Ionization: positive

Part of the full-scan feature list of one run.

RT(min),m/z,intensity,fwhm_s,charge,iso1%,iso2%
16.51,660.650,3.7e1,2,-,-,-
16.51,614.563,3.7e1,5,-,-,-
16.51,563.532,3.1e1,4,-,-,-
16.51,547.495,3.0e1,12,-,-,-
16.51,725.663,1.7e1,6,-,-,-
16.52,540.547,5.3e1,5,-,-,-
16.52,406.337,4.4e1,9,-,-,-
16.52,313.238,2.9e1,5,-,-,-
16.52,643.588,2.8e1,5,-,-,-
16.52,498.504,2.6e1,7,-,-,-
16.52,112.092,2.0e1,5,-,-,-
16.52,440.364,1.3e1,5,-,-,-
16.53,644.607,4.2e1,13,-,-,-
16.53,443.331,2.4e1,7,-,-,-
16.53,722.648,1.5e1,6,-,-,-
16.54,624.209,2.8e1,6,-,-,-
16.54,612.190,2.7e1,6,-,-,-
16.54,443.340,1.9e1,6,-,-,-
16.54,105.959,1.8e1,20,-,-,-
16.54,689.701,1.4e1,4,-,-,-
16.54,149.026,1.2e1,13,-,-,-
16.55,564.549,5.5e1,19,-,-,-
16.55,524.514,4.1e1,2,-,-,-
16.55,143.970,2.1e1,5,-,-,-
16.55,598.633,2.1e1,8,-,-,-
16.55,625.207,1.9e1,5,-,-,-
16.55,701.572,1.6e1,4,-,-,-
16.56,610.200,5.3e1,6,-,-,-
16.56,357.270,4.4e1,12,-,-,-
16.56,649.645,4.0e1,10,-,-,-
16.56,645.601,3.1e1,5,-,-,-
16.56,573.516,2.6e1,6,-,-,-
16.56,413.285,2.6e1,2,-,-,-
16.56,438.396,1.6e1,4,-,-,-
16.56,517.454,1.5e1,4,-,-,-
16.57,650.651,5.2e1,7,-,-,-
16.57,611.202,4.0e1,5,-,-,-
16.57,612.534,3.9e1,5,1,64,-
16.57,603.560,3.4e1,4,-,-,-
16.57,615.557,3.2e1,7,-,-,-
16.57,654.602,2.9e1,3,-,-,-
16.57,704.706,2.8e1,10,-,-,-
16.57,136.025,1.8e1,17,-,-,-
16.57,638.225,1.1e1,7,-,-,-
16.57,568.584,5.4e1,5,-,-,-
16.57,628.573,3.7e1,10,-,-,-
16.57,522.500,3.4e1,5,-,-,-
16.58,596.612,5.5e1,11,-,-,-
16.58,616.580,5.2e1,21,-,-,-
16.58,646.621,4.9e1,5,-,-,-
16.58,182.194,4.9e1,16,-,-,-
16.58,673.627,3.4e1,10,-,-,-
16.58,560.516,3.3e1,10,-,-,-
16.58,629.582,2.9e1,4,-,-,-
16.58,586.535,2.3e1,2,-,-,-
16.58,575.426,1.4e1,6,-,-,-
16.59,549.524,2.8e1,4,-,-,-
16.59,102.130,2.7e1,29,-,-,-
16.59,717.698,2.1e1,4,-,-,-
16.60,694.690,3.5e1,6,-,-,-
16.60,591.557,3.3e1,3,-,-,-
16.60,535.497,2.9e1,11,-,-,-
16.60,545.479,1.7e1,6,-,-,-
16.60,766.731,1.6e1,4,-,-,-
16.61,660.650,5.4e1,13,-,-,-
16.61,548.518,3.9e1,6,-,-,-
16.61,647.626,3.6e1,15,-,-,-
16.61,565.556,3.3e1,4,-,-,-
16.61,570.597,2.6e1,7,-,-,-
16.61,665.672,2.4e1,7,-,-,-
16.61,546.504,2.3e1,8,-,-,-
16.61,687.665,1.7e1,4,-,-,-
16.61,545.491,1.5e1,5,-,-,-
16.62,619.601,4.4e1,10,-,-,-
16.62,638.662,4.3e1,7,-,-,-
16.62,614.553,4.0e1,8,-,-,-
16.62,674.647,3.8e1,3,-,-,-
16.62,603.573,3.6e1,4,-,-,-
16.62,406.339,3.5e1,5,-,-,-
16.62,672.641,3.3e1,5,-,-,-
16.62,559.501,2.0e1,5,-,-,-
16.62,415.308,1.9e1,3,-,-,-
16.62,124.091,1.5e1,5,-,-,-
16.62,410.350,1.2e1,8,-,-,-
16.62,662.642,4.7e1,6,-,-,-
16.62,636.647,4.6e1,3,-,-,-
16.62,406.333,4.1e1,6,-,-,-
16.62,587.526,3.7e1,9,-,-,-
16.62,613.545,2.4e1,6,-,-,-
16.62,532.493,2.1e1,3,-,-,-
16.62,440.364,2.0e1,4,-,-,-
16.62,669.611,1.9e1,3,-,-,-
16.63,607.602,4.6e1,4,-,-,-
16.63,623.632,3.3e1,4,-,-,-
16.63,715.649,1.9e1,6,-,-,-
16.63,484.386,1.5e1,3,-,-,-
16.63,726.697,1.5e1,4,-,-,-
16.63,129.994,1.2e1,4,-,-,-
16.64,610.624,4.6e1,14,1,57,-
16.64,585.513,2.9e1,6,-,-,-
16.64,570.475,2.4e1,3,-,-,-
16.64,724.690,2.4e1,4,-,-,-
16.64,682.645,2.2e1,5,-,-,-
16.64,728.701,2.1e1,5,-,-,-
16.64,184.989,2.0e1,5,-,-,-
16.64,754.680,1.6e1,5,-,-,-
16.64,749.750,1.6e1,6,-,-,-
16.64,141.001,1.3e1,10,-,-,-
16.65,602.577,3.8e1,3,-,-,-
16.65,553.556,3.7e1,11,-,-,-
16.66,567.562,3.9e1,12,-,-,-
16.66,422.336,3.9e1,2,-,-,-
16.66,522.508,3.2e1,16,-,-,-
16.66,641.582,3.0e1,3,-,-,-
16.66,424.365,1.8e1,4,-,-,-
16.66,170.100,1.4e1,7,-,-,-
16.67,805.565,5.0e1,2,-,-,-
16.67,661.640,2.7e1,5,-,-,-
16.67,719.717,1.6e1,4,-,-,-
16.67,454.373,1.1e1,4,-,-,-
16.68,632.620,5.4e1,13,-,-,-
16.68,565.561,3.1e1,5,-,-,-
16.68,556.578,2.5e1,4,-,-,-
16.68,547.506,2.4e1,12,-,-,-
16.68,112.091,1.7e1,12,-,-,-
16.68,582.603,4.9e1,10,-,-,-
16.68,676.679,4.7e1,5,-,-,-
16.68,540.550,4.0e1,13,-,-,-
16.68,570.605,2.4e1,6,-,-,-
16.68,611.182,1.0e1,4,-,-,-
16.69,635.632,5.2e1,18,-,-,-
16.69,783.596,4.9e1,4,-,-,-
16.69,657.610,3.3e1,11,-,-,-
16.69,539.534,2.8e1,4,-,-,-
16.69,510.500,2.7e1,8,-,-,-
16.70,581.586,4.2e1,9,-,-,-
16.70,574.539,3.5e1,10,-,-,-
16.70,686.651,3.0e1,6,-,-,-
16.70,712.669,3.0e1,3,-,-,-
16.70,522.498,2.9e1,4,-,-,-
16.70,250.185,2.5e1,4,-,-,-
16.70,496.494,2.0e1,5,-,-,-
16.70,746.574,1.4e1,4,-,-,-
16.70,515.437,1.0e1,4,-,-,-
16.71,662.652,5.1e1,3,-,-,-
16.71,593.584,3.9e1,4,-,-,-
16.71,717.644,1.8e1,8,-,-,-
16.71,740.687,1.7e1,4,-,-,-
16.71,498.501,1.7e1,5,-,-,-
16.71,484.396,1.6e1,6,-,-,-
16.71,541.448,1.4e1,5,-,-,-
16.72,659.620,4.5e1,6,-,-,-
16.72,684.624,2.9e1,6,-,-,-
16.72,313.240,2.7e1,4,-,-,-
16.72,586.549,2.7e1,3,-,-,-
16.72,654.597,2.3e1,5,-,-,-
16.72,751.525,1.9e1,4,-,-,-
16.72,422.327,1.6e1,4,-,-,-
16.72,149.939,1.3e1,11,-,-,-
16.72,492.463,1.2e1,5,-,-,-
16.73,634.631,5.6e1,4,-,-,-
16.73,648.630,5.2e1,5,-,-,-
16.73,596.614,5.1e1,4,-,-,-
16.73,549.518,3.0e1,9,-,-,-
16.73,112.097,2.1e1,5,-,-,-
16.73,529.436,2.0e1,5,-,-,-
16.73,633.622,4.6e1,5,-,-,-
16.73,524.527,3.7e1,4,-,-,-
16.73,627.561,3.6e1,5,-,-,-
16.73,617.577,3.4e1,7,-,-,-
16.73,600.543,2.6e1,4,-,-,-
16.73,535.504,2.1e1,3,-,-,-
16.73,715.683,2.1e1,5,-,-,-
16.73,746.717,1.9e1,5,-,-,-
16.73,485.381,1.6e1,5,-,-,-
16.73,765.549,1.6e1,7,-,-,-
16.73,171.153,1.1e1,6,-,-,-
16.73,379.307,1.0e1,4,-,-,-
16.74,607.605,5.3e1,8,-,-,-
16.74,658.611,4.2e1,6,-,-,-
16.74,690.686,4.0e1,16,-,-,-
16.74,631.604,3.8e1,5,-,-,-
16.74,663.653,3.5e1,8,-,-,-
16.74,641.589,3.3e1,3,-,-,-
16.74,532.489,2.8e1,15,-,-,-
16.74,722.682,2.8e1,4,-,-,-
16.74,583.612,2.4e1,6,-,-,-
16.74,525.512,2.1e1,8,-,-,-
16.74,542.562,1.8e1,8,-,-,-
16.75,576.554,5.3e1,6,-,-,-
16.75,646.623,4.8e1,5,-,-,-
16.75,182.198,4.5e1,10,-,-,-
16.75,630.608,4.4e1,5,-,-,-
16.75,614.553,4.4e1,5,-,-,-
16.75,534.497,3.7e1,5,-,-,-
16.75,561.510,3.1e1,4,-,-,-
16.75,517.447,1.5e1,4,-,-,-
16.75,764.763,1.2e1,6,-,-,-
16.76,621.615,4.5e1,12,-,-,-
16.76,581.576,4.1e1,8,-,-,-
16.76,603.574,3.8e1,6,-,-,-
16.76,554.567,3.7e1,11,-,-,-
16.76,510.507,3.1e1,6,-,-,-
16.76,401.286,3.0e1,4,-,-,-
16.76,744.723,2.2e1,6,-,-,-
16.76,533.374,1.6e1,5,-,-,-
16.76,556.471,1.5e1,3,-,-,-
16.77,651.661,3.2e1,8,-,-,-
16.77,505.448,2.2e1,6,-,-,-
16.77,583.504,1.9e1,7,-,-,-
16.77,506.469,1.8e1,4,-,-,-
16.77,518.482,1.7e1,4,-,-,-
16.77,480.444,1.5e1,4,-,-,-
16.77,685.465,1.3e1,4,-,-,-
16.78,574.527,3.4e1,5,-,-,-
16.78,545.469,2.7e1,4,-,-,-
16.78,520.487,2.5e1,13,-,-,-
16.78,273.174,2.3e1,19,-,-,-
16.78,124.089,1.6e1,7,-,-,-
16.78,501.401,1.5e1,6,-,-,-
16.79,596.602,5.3e1,8,-,-,-
16.79,576.548,4.9e1,5,-,-,-
16.79,677.661,4.3e1,6,-,-,-
16.79,512.527,3.7e1,9,-,-,-
16.79,670.634,3.7e1,6,-,-,-
16.79,591.577,3.5e1,4,-,-,-
16.79,663.666,3.2e1,5,-,-,-
16.79,558.503,2.0e1,12,-,-,-
16.79,731.696,1.5e1,5,-,-,-
16.79,725.674,1.3e1,3,-,-,-
16.79,552.556,5.5e1,9,-,-,-
16.79,610.624,4.9e1,5,-,-,-
16.79,563.530,4.5e1,14,-,-,-
16.79,562.536,4.4e1,8,-,-,-
16.79,631.590,3.8e1,5,-,-,-
16.79,629.582,3.4e1,3,-,-,-
16.79,625.542,2.0e1,6,-,-,-
16.79,535.514,1.7e1,4,-,-,-
16.80,664.662,5.3e1,3,-,-,-
16.80,536.519,3.9e1,5,-,-,-
16.80,570.597,2.4e1,2,-,-,-
16.80,547.502,2.1e1,5,-,-,-
16.81,550.539,4.5e1,11,-,-,-
16.81,672.655,4.0e1,5,-,-,-
16.81,601.541,3.3e1,7,-,-,-
16.81,533.493,2.8e1,4,-,-,-
16.81,498.511,1.9e1,7,-,-,-
16.81,542.447,1.2e1,3,-,-,-
16.82,406.333,5.4e1,7,-,-,-
16.82,646.631,4.9e1,8,-,-,-
16.82,549.513,4.2e1,6,-,-,-
16.82,615.568,3.5e1,7,-,-,-
16.82,560.515,3.1e1,3,-,-,-
16.82,730.708,2.3e1,3,-,-,-
16.82,777.552,1.8e1,5,-,-,-
16.82,803.576,1.7e1,3,-,-,-
16.82,719.721,1.6e1,4,-,-,-
16.83,652.650,4.9e1,5,-,-,-
16.83,313.245,3.1e1,9,-,-,-
16.83,599.523,1.8e1,2,-,-,-
16.83,543.459,1.7e1,9,-,-,-
16.83,493.457,1.6e1,5,-,-,-
16.84,619.601,4.8e1,7,-,-,-
16.84,588.556,4.2e1,8,-,-,-
16.84,593.593,3.7e1,8,-,-,-
16.84,623.631,3.7e1,7,-,-,-
16.84,722.701,3.3e1,7,-,-,-
16.84,605.425,2.8e1,6,-,-,-
16.84,521.479,2.3e1,6,-,-,-
16.84,536.173,5.5e1,6,-,-,-
16.84,642.588,4.1e1,4,-,-,-
16.84,605.593,3.6e1,4,-,-,-
16.84,656.605,3.6e1,6,-,-,-
16.84,523.499,3.5e1,4,-,-,-
16.84,385.302,3.2e1,7,-,-,-
16.84,717.709,2.1e1,6,-,-,-
16.84,713.665,1.8e1,4,-,-,-
16.85,568.591,5.1e1,5,1,48,-
16.85,593.581,4.8e1,8,-,-,-
16.85,537.170,3.1e1,6,-,-,-
16.85,680.684,2.8e1,4,-,-,-
16.85,707.486,2.1e1,5,-,-,-
16.85,112.089,1.7e1,5,-,-,-
16.86,635.620,4.5e1,11,-,-,-
16.86,644.621,3.9e1,3,-,-,-
16.86,544.478,2.1e1,6,-,-,-
16.86,482.460,1.9e1,3,-,-,-
16.86,485.387,1.5e1,3,-,-,-
16.86,112.019,1.4e1,3,-,-,-
16.87,692.693,4.0e1,3,-,-,-
16.87,628.576,3.7e1,8,-,-,-
16.87,600.548,3.3e1,5,-,-,-
16.87,659.631,3.3e1,3,-,-,-
16.87,415.299,2.9e1,6,-,-,-
16.87,394.332,2.1e1,5,-,-,-
16.87,559.501,2.0e1,7,-,-,-
16.87,336.316,1.0e1,5,-,-,-
16.88,582.592,5.3e1,9,-,-,-
16.88,676.679,4.8e1,12,-,-,-
16.88,630.599,4.7e1,31,-,-,-
16.88,665.654,4.4e1,5,-,-,-
16.88,522.491,3.3e1,4,-,-,-
16.88,158.965,1.1e1,4,-,-,-
16.89,554.570,5.0e1,8,-,-,-
16.89,565.547,4.8e1,15,-,-,-
16.89,661.636,3.8e1,7,-,-,-
16.89,551.533,3.4e1,13,-,-,-
16.89,718.720,3.0e1,5,-,-,-
16.89,615.558,2.9e1,6,-,-,-
16.89,572.519,2.9e1,8,-,-,-
16.89,746.713,2.2e1,4,-,-,-
16.90,576.557,4.9e1,5,-,-,-
16.90,674.657,4.7e1,7,-,-,-
16.90,401.297,3.6e1,34,-,-,-
16.90,596.608,5.2e1,4,-,-,-
16.90,524.525,3.9e1,3,-,-,-
16.90,651.659,3.9e1,7,-,-,-
16.90,546.505,2.9e1,9,-,-,-
16.90,477.426,1.2e1,6,-,-,-
16.91,526.540,3.8e1,35,-,-,-
16.91,682.655,3.7e1,3,-,-,-
16.91,511.501,2.0e1,4,-,-,-
16.92,646.621,5.3e1,8,-,-,-
16.92,605.584,4.8e1,5,-,-,-
16.92,146.986,3.5e1,14,-,-,-
16.92,510.500,3.1e1,10,-,-,-
16.92,626.564,1.9e1,6,-,-,-
16.93,698.648,2.8e1,7,-,-,-
16.93,545.489,2.8e1,3,-,-,-
16.93,542.572,2.2e1,4,-,-,-
16.93,103.962,2.2e1,10,-,-,-
16.93,754.693,1.6e1,7,-,-,-
16.93,124.093,1.0e1,5,-,-,-
16.94,562.532,4.8e1,8,-,-,-
16.94,644.604,4.6e1,6,-,-,-
16.94,616.577,4.4e1,9,-,-,-
16.94,588.550,4.3e1,6,-,-,-
16.94,659.621,3.8e1,5,-,-,-
16.94,560.518,3.3e1,5,-,-,-
16.94,561.513,3.3e1,9,-,-,-
16.94,597.615,2.7e1,10,-,-,-
16.94,570.608,2.7e1,5,-,-,-
16.94,546.498,2.5e1,5,-,-,-
16.94,261.139,1.9e1,7,-,-,-
16.94,763.521,1.9e1,5,-,-,-
16.94,112.091,1.7e1,5,-,-,-
16.94,511.511,1.7e1,7,-,-,-
16.95,631.592,3.8e1,6,-,-,-
16.95,704.688,3.7e1,4,1,63,-
16.95,651.637,3.5e1,4,-,-,-
16.95,586.528,3.2e1,4,-,-,-
16.95,653.583,2.7e1,7,-,-,-
16.95,520.489,2.4e1,4,-,-,-
16.95,738.715,1.9e1,4,-,-,-
16.95,604.581,5.4e1,4,-,-,-
16.95,648.651,5.3e1,6,-,-,-
16.95,652.667,4.4e1,5,-,-,-
16.95,686.639,4.1e1,7,-,-,-
16.95,684.643,3.4e1,6,-,-,-
16.95,575.531,2.7e1,5,-,-,-
16.95,327.251,1.4e1,4,-,-,-
16.96,582.601,5.0e1,9,-,-,-
16.96,595.595,4.4e1,12,-,-,-
16.96,672.656,3.0e1,5,-,-,-
16.96,671.628,2.6e1,5,-,-,-
16.96,519.467,1.9e1,4,-,-,-
16.96,335.284,1.1e1,6,-,-,-
16.97,615.570,2.9e1,4,-,-,-
16.97,528.426,2.5e1,6,-,-,-
16.98,660.639,5.0e1,3,-,-,-
16.98,707.182,5.0e1,3,-,-,-
16.98,579.575,4.5e1,5,-,-,-
16.98,357.272,3.3e1,6,-,-,-
16.98,973.572,3.0e1,3,-,-,-
16.98,485.373,1.9e1,5,-,-,-
16.99,702.217,3.8e1,3,-,-,-
16.99,673.649,3.0e1,2,-,-,-
16.99,1066.609,1.6e1,3,-,-,-
17.00,577.408,2.7e1,7,-,-,-
17.01,697.668,5.2e1,3,-,-,-
17.01,303.313,4.9e1,4,-,-,-
17.01,407.343,4.6e1,3,-,-,-
17.01,685.433,3.5e1,5,-,-,-
17.01,374.313,2.9e1,3,-,-,-
17.01,1274.945,2.7e1,2,-,-,-
17.01,951.563,2.5e1,5,-,-,-
17.01,611.522,1.9e1,5,-,-,-
17.01,685.452,4.4e1,3,-,-,-
17.01,698.667,4.1e1,8,-,-,-
17.01,385.307,3.1e1,5,-,-,-
17.01,175.152,2.7e1,2,-,-,-
17.01,995.553,2.2e1,4,-,-,-
17.01,584.615,1.9e1,3,-,-,-
17.02,969.643,3.5e1,4,-,-,-
17.02,645.610,3.1e1,3,-,-,-
17.03,968.652,5.5e1,4,-,-,-
17.03,595.607,3.7e1,3,-,-,-
17.03,1066.572,3.0e1,8,-,-,-
17.03,639.672,2.4e1,4,-,-,-
17.04,1027.566,4.3e1,8,1,62,-
